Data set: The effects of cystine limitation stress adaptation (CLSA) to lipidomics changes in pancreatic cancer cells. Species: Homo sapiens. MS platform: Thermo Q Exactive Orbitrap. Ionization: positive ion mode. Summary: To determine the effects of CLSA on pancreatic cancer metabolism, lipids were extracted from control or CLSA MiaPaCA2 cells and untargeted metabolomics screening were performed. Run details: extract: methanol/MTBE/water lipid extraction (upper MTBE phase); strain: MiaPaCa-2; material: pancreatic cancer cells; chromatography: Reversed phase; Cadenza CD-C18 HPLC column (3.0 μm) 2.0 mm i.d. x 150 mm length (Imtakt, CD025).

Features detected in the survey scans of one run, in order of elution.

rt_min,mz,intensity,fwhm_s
22.49,266.160,7.9e5,19
22.49,416.265,6.0e5,17
22.49,168.175,5.0e5,17
22.49,666.599,4.8e5,36
22.49,794.606,4.5e5,39
22.49,185.201,4.4e5,31
22.49,760.617,4.2e5,60
22.49,157.086,4.1e5,26
22.49,213.112,4.0e5,90
22.49,181.122,3.6e5,38
22.54,378.212,5.4e6,32
22.54,800.651,4.4e6,10
22.54,334.186,4.1e6,167
22.54,767.444,4.1e6,13
22.54,362.217,3.5e6,75
22.54,781.460,3.5e6,13
22.54,322.186,3.3e6,40
22.54,756.635,2.6e6,13
22.54,306.191,2.0e6,72
22.54,364.233,1.7e6,72
22.54,167.154,1.7e6,20
22.54,278.160,1.7e6,172
22.54,336.202,1.6e6,87
22.54,360.238,1.5e6,72
22.54,392.228,1.4e6,78
22.54,304.176,1.3e6,29
22.54,332.207,1.2e6,22
22.54,166.123,9.7e5,27
22.54,348.202,9.6e5,55
22.54,622.577,9.5e5,13
22.54,787.669,9.1e5,13
22.54,194.154,8.9e5,66
22.54,288.181,8.7e5,34
22.54,302.196,8.5e5,20
22.54,494.296,7.5e5,28
22.54,418.244,7.2e5,60
22.54,320.170,7.1e5,22
22.54,420.332,7.1e5,20
22.54,316.176,6.9e5,34
22.54,216.196,6.6e5,22
